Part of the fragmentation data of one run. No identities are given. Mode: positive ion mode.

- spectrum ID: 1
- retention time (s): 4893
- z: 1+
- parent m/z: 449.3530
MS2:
95.908,6.9
97.101,6.9
100.112,11.3
109.101,13.5
112.121,6.1
123.042,9.7
123.116,17.6
137.132,9.4
149.023,12.4
150.026,13.0
153.050,7.9
181.082,6.7
189.134,6.1
254.848,6.1
343.358,5.9
361.312,7.6
389.226,7.5
431.350,8.3
449.356,100.0
$$$$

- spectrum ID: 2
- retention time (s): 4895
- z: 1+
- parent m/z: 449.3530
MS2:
85.105,26.6
99.057,23.2
141.106,75.6
142.104,66.1
143.124,15.2
149.047,8.1
289.163,41.8
290.144,89.9
291.130,100.0
307.342,6.9
308.264,21.4
309.289,31.2
349.233,4.3
361.387,7.5
389.245,25.0
391.314,14.4
403.461,4.7
413.399,10.6
430.401,4.5
431.371,74.6
432.470,13.8
433.208,14.5
$$$$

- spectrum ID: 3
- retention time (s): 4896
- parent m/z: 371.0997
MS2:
106.086,1.5
116.968,14.8
118.983,1.6
159.014,2.3
161.030,1.4
192.896,2.4
195.035,100.0
237.082,1.1
252.954,1.7
266.997,2.7
268.949,8.2
285.008,18.5
295.001,1.6
310.996,9.6
329.006,10.3
353.041,4.0
355.068,19.6
$$$$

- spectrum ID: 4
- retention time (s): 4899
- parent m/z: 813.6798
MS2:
184.006,100.0
595.320,1.8
619.300,3.5
627.711,3.1
628.661,26.1
630.998,2.4
673.518,3.4
725.683,2.5
728.540,2.8
739.467,1.9
751.926,2.1
752.960,1.6
753.702,7.2
754.624,6.0
755.635,6.9
756.766,1.4
771.763,1.4
777.672,2.5
778.712,1.6
794.950,5.0
795.777,38.0
796.874,3.1
$$$$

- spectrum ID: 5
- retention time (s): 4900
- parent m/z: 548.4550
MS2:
305.117,11.2
306.251,11.5
341.245,7.7
377.308,5.6
418.379,9.8
448.517,17.5
449.431,28.3
453.111,5.7
460.458,10.0
475.482,14.7
485.401,6.4
488.264,35.6
490.660,17.8
491.426,9.0
493.312,10.7
502.553,6.4
503.457,15.6
512.483,9.1
513.219,15.2
530.472,100.0
531.501,43.7
539.308,5.9
$$$$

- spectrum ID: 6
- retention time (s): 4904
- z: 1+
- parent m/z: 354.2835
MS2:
103.043,100.0
118.995,1.2
175.069,66.0
175.789,1.2
267.019,1.5
335.348,1.3
336.393,7.4
337.226,29.2
$$$$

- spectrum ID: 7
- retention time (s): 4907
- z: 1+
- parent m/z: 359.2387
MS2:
123.047,5.7
137.019,6.0
197.114,6.7
211.029,10.8
223.121,5.8
225.238,8.7
245.130,9.5
269.140,12.2
271.014,14.1
285.110,7.4
286.011,6.2
299.100,33.4
301.169,21.0
313.283,6.8
314.186,18.2
316.174,13.2
317.112,22.3
323.179,17.5
324.133,8.8
331.136,9.5
341.216,100.0
342.243,51.3
$$$$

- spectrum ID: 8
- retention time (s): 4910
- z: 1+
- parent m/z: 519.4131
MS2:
151.096,5.9
253.158,6.6
255.109,5.9
295.228,6.3
325.261,5.6
327.207,7.4
387.284,7.9
389.345,6.3
420.367,7.3
431.466,11.9
443.400,5.9
445.410,10.4
447.458,5.6
459.412,20.6
460.801,11.7
461.520,20.4
462.519,5.7
473.503,6.2
474.404,8.7
483.548,6.8
501.460,100.0
502.375,15.8
$$$$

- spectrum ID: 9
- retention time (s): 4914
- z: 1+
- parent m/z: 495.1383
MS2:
95.085,1.2
100.112,2.1
109.101,1.8
114.914,1.2
123.041,1.2
156.960,2.4
209.075,1.1
217.017,4.1
259.064,100.0
327.077,30.8
383.139,53.4
439.201,44.5
$$$$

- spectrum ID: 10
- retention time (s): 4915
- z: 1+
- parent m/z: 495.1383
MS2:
259.057,100.0
307.245,1.3
321.293,1.2
323.291,1.6
377.345,1.1
383.153,1.6
407.370,1.1
419.379,1.0
432.450,1.1
435.323,5.0
437.168,2.5
439.273,38.4
449.407,3.6
450.388,3.7
453.316,1.1
459.510,1.6
476.527,7.3
477.438,13.5
478.486,1.4
$$$$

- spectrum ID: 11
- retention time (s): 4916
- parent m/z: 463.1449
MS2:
141.125,2.9
289.187,2.2
290.240,3.2
291.202,3.1
304.201,2.6
305.199,5.2
309.268,2.3
323.199,2.6
333.216,2.7
363.224,2.2
364.301,2.1
389.285,2.1
401.389,2.7
403.352,10.0
405.222,5.2
417.385,3.0
421.335,2.3
427.367,6.0
444.433,13.2
445.469,50.4
446.174,100.0
447.084,2.9
$$$$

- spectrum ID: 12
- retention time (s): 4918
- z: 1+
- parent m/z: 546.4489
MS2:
165.109,1.3
288.834,1.2
340.333,1.5
413.417,1.2
427.660,1.4
429.159,2.8
447.356,100.0
448.028,5.6
458.405,1.3
483.412,1.5
486.332,3.5
488.348,2.8
490.510,2.1
501.425,1.6
510.597,1.8
511.428,1.4
519.409,1.2
527.571,2.4
528.539,17.4
529.419,29.4
530.480,1.2
535.337,3.6
$$$$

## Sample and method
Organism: Mus musculus
Mass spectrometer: LTQ Orbitrap Velos Pro
Treatment: mock inoculation (PBS)
Method: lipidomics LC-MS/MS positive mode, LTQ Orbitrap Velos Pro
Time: 7 days
Material: lung
Data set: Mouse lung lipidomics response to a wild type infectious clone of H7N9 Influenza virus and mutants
